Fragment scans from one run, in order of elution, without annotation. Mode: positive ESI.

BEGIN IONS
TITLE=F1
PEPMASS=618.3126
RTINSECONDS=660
123.937 31
193.005 27
200.953 77
205.117 26
208.891 26
216.929 41
217.043 33
218.919 35
226.949 27
237.104 27
238.903 29
289.114 30
315.059 231
316.063 25
317.052 68
333.069 244
334.069 39
335.063 70
336.062 27
349.184 26
505.191 38
521.224 999
522.227 348
523.220 402
524.230 109
577.287 98
578.285 26
579.282 30
END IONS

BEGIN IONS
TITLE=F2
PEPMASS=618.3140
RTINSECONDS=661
90.977 31
191.144 30
196.999 31
226.953 31
298.915 31
315.057 156
317.058 103
333.070 344
334.073 72
335.067 160
336.217 30
337.075 34
348.939 30
357.087 37
390.948 38
393.308 30
403.825 31
432.355 29
521.109 42
521.147 46
521.226 999
522.230 208
522.556 34
523.223 408
524.224 101
577.285 93
578.288 56
579.290 29
END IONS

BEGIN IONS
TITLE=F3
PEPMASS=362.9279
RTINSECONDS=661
90.974 814
123.116 329
158.967 999
159.967 209
170.971 341
173.062 197
226.952 269
227.021 233
230.061 622
231.054 197
232.057 209
241.065 329
242.064 287
243.059 305
289.225 209
293.103 239
305.146 311
323.130 209
361.232 299
END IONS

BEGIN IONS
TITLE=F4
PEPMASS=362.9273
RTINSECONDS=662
90.974 710
150.126 250
158.965 999
180.067 342
226.962 210
230.062 361
232.075 302
236.107 381
240.055 329
243.056 197
305.143 316
335.145 316
344.231 329
360.673 151
361.206 184
END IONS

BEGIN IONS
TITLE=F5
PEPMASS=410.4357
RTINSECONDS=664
107.966 155
113.132 98
130.098 77
138.129 95
139.078 65
140.141 84
140.903 59
143.030 61
150.130 265
151.129 83
156.177 80
158.155 564
158.183 105
159.158 84
172.172 80
181.083 65
186.188 71
191.078 56
215.229 59
216.089 87
268.299 93
269.062 64
282.111 72
294.123 65
301.158 89
341.283 71
371.158 74
410.436 999
END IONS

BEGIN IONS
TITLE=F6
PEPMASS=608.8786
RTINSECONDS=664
135.001 208
153.059 106
158.966 98
200.954 999
202.943 100
203.181 60
209.021 81
216.920 108
226.950 229
235.135 137
249.112 98
265.963 75
268.953 131
270.977 131
282.322 146
284.265 83
294.939 69
336.928 196
386.921 114
393.289 75
419.883 83
434.895 73
436.316 102
446.909 83
494.563 110
549.360 71
569.463 67
606.158 60
END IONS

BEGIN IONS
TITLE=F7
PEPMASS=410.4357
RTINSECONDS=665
132.985 131
140.142 288
150.129 515
158.155 899
158.182 85
158.964 120
159.162 162
160.161 97
172.167 122
186.185 120
196.212 142
209.945 97
214.214 140
216.755 71
219.100 85
230.059 94
232.083 185
277.079 94
393.343 134
410.435 999
END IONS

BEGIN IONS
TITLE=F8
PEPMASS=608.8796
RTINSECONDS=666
158.961 133
197.970 198
200.953 999
216.917 198
226.953 139
253.135 139
270.980 161
333.946 164
336.928 758
339.032 170
362.920 260
362.958 164
380.235 139
381.323 133
404.913 263
411.434 229
413.265 139
431.183 170
438.883 152
472.906 247
474.946 170
497.362 210
515.902 164
540.943 170
541.716 139
542.156 155
564.258 142
607.057 158
END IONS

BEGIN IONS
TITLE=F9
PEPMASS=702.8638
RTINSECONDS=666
134.998 52
150.125 52
158.966 159
159.964 50
161.051 52
174.946 56
208.888 57
216.925 47
226.952 999
294.939 65
334.197 46
362.926 352
362.999 49
366.899 46
386.853 55
417.807 47
430.903 78
430.984 49
432.916 53
437.183 52
494.573 64
559.427 53
565.825 50
608.862 76
637.898 52
638.914 53
641.548 52
699.315 57
END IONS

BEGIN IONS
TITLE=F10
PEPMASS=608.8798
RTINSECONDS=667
135.000 171
162.050 151
197.980 180
200.953 999
202.953 157
218.920 145
226.954 360
265.964 234
268.960 130
268.989 145
269.943 139
271.003 130
283.261 163
320.861 168
337.925 130
353.230 168
362.927 142
375.160 130
379.917 165
388.859 148
420.880 142
488.388 154
495.561 136
509.884 148
537.407 148
576.878 171
606.434 136
606.890 151
END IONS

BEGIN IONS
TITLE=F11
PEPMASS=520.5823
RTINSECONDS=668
104.990 135
150.132 107
151.133 76
195.064 141
196.178 70
216.922 91
217.121 104
237.115 96
270.309 111
282.889 113
317.185 65
340.083 83
351.179 133
364.141 72
385.175 76
437.224 70
447.214 118
461.312 85
499.298 113
500.442 100
503.407 76
517.312 85
517.370 113
518.200 89
518.272 165
518.339 96
518.358 65
520.578 999
END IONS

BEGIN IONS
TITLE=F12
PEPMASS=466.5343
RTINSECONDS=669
116.071 106
125.020 119
135.005 136
150.122 108
158.966 81
214.219 114
215.088 68
237.112 106
242.285 103
243.284 161
255.286 101
256.260 77
279.119 103
282.313 51
358.327 73
365.163 79
395.171 92
405.268 97
449.181 106
464.151 68
464.717 77
466.528 999
END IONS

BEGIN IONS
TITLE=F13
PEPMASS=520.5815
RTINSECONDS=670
109.097 167
136.989 119
158.971 142
184.899 117
189.085 101
191.151 84
226.948 112
270.312 375
271.318 140
275.123 99
291.179 101
321.088 46
404.426 170
405.227 112
419.309 96
459.334 129
517.411 114
518.339 99
518.375 145
520.574 999
END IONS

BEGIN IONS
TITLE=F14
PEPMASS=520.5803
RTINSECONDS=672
109.093 61
135.007 98
200.955 52
205.087 61
237.112 68
248.191 52
255.057 51
270.272 72
270.313 119
271.320 48
277.094 63
309.190 73
333.952 55
349.197 71
361.316 55
371.246 71
381.298 52
385.139 56
391.276 56
406.153 60
453.272 68
485.247 61
495.307 73
495.839 56
517.363 76
518.390 107
518.595 52
520.578 999
END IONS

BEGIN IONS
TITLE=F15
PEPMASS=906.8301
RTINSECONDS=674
158.968 190
226.951 391
228.956 122
251.135 127
294.936 115
362.928 290
377.167 132
379.920 142
381.139 103
427.883 110
430.911 999
436.858 139
472.908 223
478.834 120
488.978 120
489.907 120
498.903 706
540.886 122
566.885 197
633.528 118
677.852 120
702.866 127
704.941 118
731.565 110
758.979 118
860.801 106
902.589 135
904.605 103
END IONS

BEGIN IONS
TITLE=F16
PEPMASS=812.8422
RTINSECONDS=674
150.128 999
151.129 197
158.966 227
164.147 178
200.953 305
226.951 735
255.121 163
265.954 249
270.970 227
336.930 416
362.928 227
379.940 212
404.918 564
404.972 186
407.941 178
420.868 197
430.924 275
438.182 189
447.906 204
455.344 175
495.561 175
498.898 204
511.895 178
536.614 171
540.888 249
541.007 219
746.421 167
809.619 178
END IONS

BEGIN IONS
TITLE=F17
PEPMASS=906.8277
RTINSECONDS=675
158.962 339
175.953 136
198.962 136
216.931 124
226.953 518
226.994 113
246.099 136
265.972 131
294.937 179
336.932 111
353.126 138
362.932 454
367.034 124
430.915 999
447.905 124
463.218 140
498.906 420
566.874 167
566.994 140
634.855 131
634.895 118
636.890 111
645.472 136
702.867 249
709.150 111
716.621 127
760.825 118
773.586 111
END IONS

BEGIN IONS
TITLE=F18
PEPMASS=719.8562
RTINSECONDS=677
71.043 203
135.008 169
158.966 331
174.952 216
200.953 216
226.953 999
243.942 446
244.914 213
244.955 196
244.989 159
265.957 165
294.939 206
295.195 203
309.034 169
310.921 169
311.920 186
313.025 155
318.862 206
362.912 179
375.362 250
378.915 172
404.933 155
434.886 172
446.913 175
488.857 186
494.580 186
548.399 172
717.459 172
END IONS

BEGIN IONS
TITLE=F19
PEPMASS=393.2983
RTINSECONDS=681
132.989 746
134.017 999
150.130 984
162.022 686
175.033 283
205.117 373
207.100 686
213.021 641
214.115 239
221.116 477
224.971 581
226.949 671
237.024 671
251.132 492
255.058 581
281.152 790
335.188 850
368.216 656
391.202 790
391.313 760
END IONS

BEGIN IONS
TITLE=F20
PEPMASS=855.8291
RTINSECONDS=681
158.962 153
178.098 161
226.951 999
243.934 134
279.140 163
295.147 121
311.942 179
323.111 121
362.933 137
369.275 131
374.067 187
378.917 238
420.885 131
430.918 249
446.897 233
447.907 177
448.803 139
448.916 121
474.928 150
498.896 198
514.888 220
540.883 126
582.855 198
583.867 129
651.736 129
719.975 153
735.809 145
852.264 153
END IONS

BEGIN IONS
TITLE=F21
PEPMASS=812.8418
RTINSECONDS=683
135.105 107
136.111 95
150.127 999
151.131 101
158.962 192
226.952 245
268.960 101
270.991 113
294.938 93
302.973 111
336.930 230
362.922 180
394.287 99
404.917 251
405.930 99
469.926 101
472.899 178
540.902 338
541.904 127
542.934 95
608.885 249
609.870 115
666.836 103
669.583 113
679.901 131
707.846 115
709.828 115
747.130 97
END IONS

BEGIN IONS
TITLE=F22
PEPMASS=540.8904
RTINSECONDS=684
132.982 116
150.125 160
158.963 128
176.971 128
186.116 113
200.952 999
202.947 113
218.102 163
226.959 224
265.957 177
266.979 131
268.953 168
269.142 122
294.941 163
298.926 125
333.941 168
336.925 410
338.309 160
364.927 122
404.903 113
410.118 145
430.913 116
472.895 334
473.787 139
481.158 151
512.331 125
520.540 131
538.537 131
END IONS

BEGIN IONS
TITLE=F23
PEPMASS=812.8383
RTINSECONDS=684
71.881 90
135.005 101
135.102 135
150.127 999
151.130 161
158.964 88
226.950 239
227.014 103
230.926 92
244.210 86
294.930 90
336.927 113
338.965 107
409.127 88
413.284 107
430.934 107
472.900 272
498.892 111
540.893 255
541.099 103
566.891 101
608.882 220
616.912 92
631.905 116
673.888 98
678.525 126
679.266 100
741.454 88
END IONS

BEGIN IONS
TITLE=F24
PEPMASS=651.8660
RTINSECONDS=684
107.965 156
151.111 153
158.964 127
174.956 162
175.950 139
200.952 217
226.951 999
242.949 199
243.943 248
244.916 130
261.148 127
283.270 185
308.152 165
311.940 147
312.232 136
328.895 141
331.966 133
351.045 127
369.209 214
378.943 127
379.914 130
380.929 133
394.258 185
398.875 136
447.908 219
472.899 139
505.346 136
516.760 165
END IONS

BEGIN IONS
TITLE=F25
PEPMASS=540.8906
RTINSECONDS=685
123.042 117
129.986 117
191.106 114
200.951 999
221.106 117
221.977 117
226.953 298
243.945 146
247.896 146
271.002 155
308.147 190
311.180 136
325.194 89
336.933 219
337.931 120
349.226 98
367.195 117
385.107 159
402.295 92
421.413 111
458.089 108
470.257 105
473.136 152
492.541 140
508.822 111
537.303 143
538.443 146
538.623 101
END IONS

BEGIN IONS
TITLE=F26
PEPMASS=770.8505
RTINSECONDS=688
90.986 113
139.066 115
158.961 113
218.917 148
226.952 999
226.988 87
227.956 109
244.982 105
271.017 122
294.940 313
295.933 101
296.948 115
297.095 167
362.926 546
388.836 93
404.928 89
413.252 111
422.896 87
430.909 482
431.913 190
443.225 87
488.851 87
556.893 86
561.260 86
566.898 113
630.806 86
709.822 109
711.350 86
END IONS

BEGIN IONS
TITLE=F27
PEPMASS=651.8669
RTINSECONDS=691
107.963 139
150.135 188
158.968 193
200.949 107
226.953 999
242.853 110
242.937 98
243.941 213
244.989 117
265.966 95
294.944 115
301.209 105
310.884 103
311.930 95
336.930 103
352.886 98
379.103 110
407.202 130
421.008 112
424.260 98
425.294 120
431.113 110
519.140 107
562.284 112
589.418 100
607.440 98
624.823 127
627.822 107
END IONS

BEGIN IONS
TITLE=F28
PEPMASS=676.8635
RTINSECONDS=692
159.972 150
178.115 137
201.955 159
216.926 174
218.921 174
226.955 159
237.123 183
252.007 159
265.963 168
266.961 165
268.935 195
270.977 202
276.944 195
294.940 140
321.162 162
336.929 999
338.963 183
379.915 183
397.047 162
404.919 636
405.926 287
406.955 174
409.250 186
464.930 162
472.898 559
498.915 140
540.889 226
641.919 186
END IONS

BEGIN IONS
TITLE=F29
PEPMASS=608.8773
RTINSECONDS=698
108.948 95
129.989 99
158.962 106
161.013 77
184.981 134
200.955 999
201.050 110
207.097 125
224.133 80
226.952 194
268.949 82
270.972 84
272.145 73
273.276 77
293.215 78
301.143 90
339.156 88
345.970 95
355.069 215
383.198 80
385.191 101
393.307 78
396.348 78
447.913 78
546.395 75
575.369 101
580.258 88
606.895 129
END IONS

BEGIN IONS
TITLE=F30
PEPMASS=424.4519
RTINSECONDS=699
90.974 121
121.060 98
151.082 94
153.144 140
158.969 94
172.171 351
173.174 121
200.205 488
201.208 115
218.078 131
228.223 117
230.237 100
230.929 98
233.118 105
256.262 211
269.077 96
338.335 82
357.153 111
365.152 92
375.179 62
385.237 94
391.198 88
393.200 96
407.189 84
416.372 109
422.245 109
422.327 68
424.453 999
END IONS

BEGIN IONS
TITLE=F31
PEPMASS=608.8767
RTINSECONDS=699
90.974 93
129.992 159
132.971 72
135.001 67
158.964 68
167.051 61
200.953 999
208.890 81
221.082 158
226.951 363
231.065 68
239.096 69
242.921 67
265.970 67
268.939 70
283.127 73
336.926 231
337.933 85
341.152 64
355.069 254
356.889 72
371.085 64
404.915 63
420.913 68
421.905 76
527.410 64
606.705 107
606.899 69
END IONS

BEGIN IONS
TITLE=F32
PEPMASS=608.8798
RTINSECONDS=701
129.989 100
135.005 105
158.959 198
160.968 92
199.892 84
200.954 999
201.169 111
201.954 107
226.954 161
227.960 125
239.096 226
255.926 117
265.976 113
274.178 111
299.064 96
300.062 84
307.263 88
336.930 161
342.158 92
344.972 94
355.084 130
394.888 119
395.307 86
413.281 102
445.268 104
522.218 113
574.153 96
606.391 98
END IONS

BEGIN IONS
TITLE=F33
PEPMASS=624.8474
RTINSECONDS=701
158.963 188
200.952 292
216.922 279
217.932 112
219.091 127
226.953 999
227.951 145
229.016 112
250.155 132
259.126 117
294.877 208
295.937 124
308.901 112
336.933 109
351.243 107
352.909 147
353.917 117
390.349 145
405.906 129
406.889 112
424.445 142
472.892 109
525.270 119
531.895 132
553.485 145
556.448 127
622.616 112
623.312 124
END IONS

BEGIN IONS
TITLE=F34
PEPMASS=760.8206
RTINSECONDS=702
200.955 248
216.927 468
226.953 999
227.958 146
284.909 128
294.935 274
295.954 160
322.096 126
336.927 211
352.900 531
354.893 422
362.926 368
379.910 126
394.874 137
404.908 180
420.883 197
422.894 140
423.068 137
424.937 140
448.892 143
472.900 128
488.890 160
522.600 157
540.883 214
582.889 183
618.843 128
709.866 128
758.674 128
END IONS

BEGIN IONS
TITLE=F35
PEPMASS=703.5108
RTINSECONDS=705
90.970 43
136.096 43
158.965 85
226.951 714
227.958 42
228.949 44
242.930 42
263.090 50
276.938 43
294.936 128
327.114 44
336.916 53
362.861 44
362.923 181
363.930 89
420.867 44
430.915 95
431.917 41
454.837 43
496.886 40
499.711 44
519.867 41
591.385 73
593.408 45
644.589 39
682.527 47
700.672 50
703.507 999
END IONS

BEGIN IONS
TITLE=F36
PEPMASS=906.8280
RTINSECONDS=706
158.962 325
219.143 173
226.952 877
294.937 220
295.938 125
362.926 325
367.242 122
430.911 999
431.915 173
446.868 130
447.293 112
458.802 188
498.896 269
499.903 110
501.876 210
522.617 107
556.891 137
563.013 147
566.883 200
566.935 117
567.902 198
580.846 120
590.846 107
598.826 134
666.802 122
668.808 115
828.801 112
839.821 127
END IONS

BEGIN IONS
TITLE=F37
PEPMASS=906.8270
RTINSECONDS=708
158.962 157
159.971 173
200.958 221
226.951 999
227.959 186
228.952 123
294.945 141
307.104 115
362.930 128
391.918 202
403.255 146
404.899 115
406.968 120
430.916 663
430.975 149
432.918 144
498.907 341
501.956 136
507.886 149
521.266 149
567.916 112
634.882 192
659.494 120
676.892 117
703.489 195
744.866 112
847.776 128
904.634 218
END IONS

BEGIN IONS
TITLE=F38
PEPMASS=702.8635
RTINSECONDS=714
143.074 58
158.918 100
158.965 154
159.969 73
216.913 63
226.951 999
226.984 80
227.952 104
228.956 69
294.938 243
302.989 70
341.898 68
362.925 145
363.926 69
364.930 61
430.913 170
437.864 68
448.931 55
513.259 65
521.198 90
599.522 58
633.451 64
640.805 68
663.363 58
685.430 118
691.771 64
692.781 58
699.594 65
END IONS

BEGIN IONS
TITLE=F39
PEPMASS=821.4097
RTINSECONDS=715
135.000 75
144.076 83
150.129 92
156.146 99
161.106 80
216.918 75
226.951 333
278.009 80
294.935 71
322.191 75
362.914 72
379.912 74
420.879 86
434.896 79
478.842 92
489.958 102
491.034 82
514.897 76
546.821 72
552.382 74
566.883 68
583.881 97
662.451 79
685.430 999
686.435 422
687.426 202
688.435 68
744.855 68
END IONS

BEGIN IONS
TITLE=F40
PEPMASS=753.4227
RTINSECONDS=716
226.952 233
347.256 65
352.889 70
358.019 63
362.931 110
384.726 61
396.942 61
410.864 70
413.223 78
415.082 68
420.886 110
469.931 81
474.299 81
571.014 75
635.939 65
671.427 81
685.435 999
685.521 69
686.438 381
687.441 184
689.618 70
709.360 128
709.373 221
709.394 174
710.378 113
710.391 115
711.379 214
712.395 104
END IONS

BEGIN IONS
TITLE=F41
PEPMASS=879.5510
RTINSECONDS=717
158.961 59
200.957 92
213.149 54
214.114 65
216.932 68
217.105 999
218.103 162
226.952 147
268.937 73
336.926 186
362.934 56
401.941 92
404.913 114
406.949 68
424.875 57
464.824 65
472.902 102
475.952 75
540.892 63
566.866 62
600.055 57
608.880 95
612.984 73
634.876 72
650.866 63
779.801 57
812.974 57
875.737 58
END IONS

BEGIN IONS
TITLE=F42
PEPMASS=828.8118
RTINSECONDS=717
128.951 117
161.116 195
164.144 999
165.146 276
226.951 362
294.931 125
310.911 135
362.925 200
420.889 219
422.891 154
462.801 114
472.900 135
472.939 130
486.907 117
488.866 135
489.894 213
537.910 130
556.851 278
566.905 169
567.884 122
624.854 182
625.861 205
686.440 166
694.838 135
745.421 120
760.797 154
770.924 159
825.969 130
END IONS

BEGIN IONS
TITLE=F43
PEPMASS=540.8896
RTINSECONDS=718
129.988 156
132.987 261
134.020 159
135.004 221
158.962 232
159.966 162
197.977 154
200.952 999
202.990 127
203.067 145
209.115 113
226.948 127
237.143 143
239.771 118
243.936 118
265.972 167
271.161 118
282.274 121
282.317 170
283.280 127
294.931 116
295.143 129
320.875 132
343.133 132
362.931 170
455.259 140
537.416 110
538.349 132
END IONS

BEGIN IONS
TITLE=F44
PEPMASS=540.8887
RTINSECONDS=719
129.984 157
131.995 147
135.005 346
165.089 229
200.953 999
201.954 130
213.143 181
226.953 311
252.958 106
254.943 188
268.947 246
271.981 150
274.883 116
281.292 175
282.294 181
283.117 133
320.882 274
328.145 147
336.924 154
337.162 171
363.299 140
391.281 150
476.286 157
478.103 140
515.350 133
537.656 123
538.597 202
539.361 157
END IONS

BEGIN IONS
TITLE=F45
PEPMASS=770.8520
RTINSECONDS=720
136.109 49
158.965 235
159.972 56
200.957 48
216.935 68
226.952 999
226.997 65
227.958 89
276.934 59
294.941 231
320.203 47
362.871 52
362.927 672
363.931 74
401.206 49
407.239 49
430.916 343
431.928 51
438.192 54
446.904 52
485.825 61
498.904 118
502.035 54
522.574 52
566.897 75
702.859 52
708.823 58
768.607 58
END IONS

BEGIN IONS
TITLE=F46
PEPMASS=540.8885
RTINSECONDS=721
129.987 124
132.992 115
135.002 293
158.963 140
175.954 115
200.952 999
201.954 98
226.949 315
240.200 124
251.091 107
253.136 135
268.938 171
270.186 131
270.985 80
271.014 129
275.168 131
280.889 67
310.926 84
317.101 138
335.214 113
336.929 113
366.901 98
371.098 98
409.882 100
497.368 78
508.292 89
538.614 73
538.775 153
END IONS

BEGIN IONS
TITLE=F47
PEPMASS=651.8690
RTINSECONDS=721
90.977 150
107.966 197
158.966 420
174.936 147
200.957 166
218.927 150
226.951 999
227.961 157
243.942 254
244.945 153
244.973 169
268.961 191
282.268 157
294.959 210
309.987 163
312.976 157
336.928 257
369.272 160
377.065 194
381.265 144
392.318 157
396.876 150
418.941 172
437.855 188
607.819 204
620.415 191
631.528 163
649.494 157
END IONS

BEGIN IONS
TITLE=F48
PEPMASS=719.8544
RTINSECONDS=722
158.963 271
174.951 133
189.137 122
200.943 133
226.951 999
242.928 242
243.943 337
265.963 122
310.924 138
350.173 157
362.922 220
378.921 195
381.093 171
388.883 179
393.303 144
422.928 149
446.909 122
447.900 147
453.880 128
454.856 125
464.883 128
477.000 152
528.833 125
531.123 138
537.278 185
551.323 152
556.771 119
663.473 149
END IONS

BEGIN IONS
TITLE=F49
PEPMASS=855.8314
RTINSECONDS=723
150.126 315
226.948 999
243.939 345
285.111 206
294.936 169
311.928 183
362.922 627
378.884 222
378.919 222
379.920 266
379.981 199
386.420 159
430.917 578
446.891 305
447.903 209
447.953 212
473.764 173
498.895 159
514.886 202
517.491 159
530.827 153
532.870 176
586.948 169
600.872 159
663.844 156
664.829 156
692.843 176
752.797 186
END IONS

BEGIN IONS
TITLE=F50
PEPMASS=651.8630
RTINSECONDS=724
135.007 136
157.077 146
158.965 321
200.952 195
216.924 178
226.953 999
242.925 276
242.997 159
243.940 441
243.976 285
293.172 185
294.938 165
297.001 140
298.123 152
310.931 269
311.925 169
326.918 240
362.925 152
381.283 152
383.149 208
405.194 208
421.910 162
430.919 211
463.840 159
572.477 165
598.834 185
603.567 188
609.518 149
END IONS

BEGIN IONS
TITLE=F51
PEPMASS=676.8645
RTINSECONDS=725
158.964 99
200.950 630
201.953 105
226.953 418
242.956 109
245.952 96
268.954 107
333.951 111
335.957 137
336.930 999
337.923 120
339.960 96
357.210 116
401.945 120
404.913 454
406.938 96
420.875 103
430.905 133
454.381 105
469.927 126
472.906 307
476.952 111
545.229 103
566.895 96
583.877 111
629.419 107
650.081 120
674.500 107
END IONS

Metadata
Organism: Acropora yongei
Acquired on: maXis
This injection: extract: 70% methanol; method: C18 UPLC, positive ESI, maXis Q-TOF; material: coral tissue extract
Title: Coral response to environmental and endogenous stimuli
Repository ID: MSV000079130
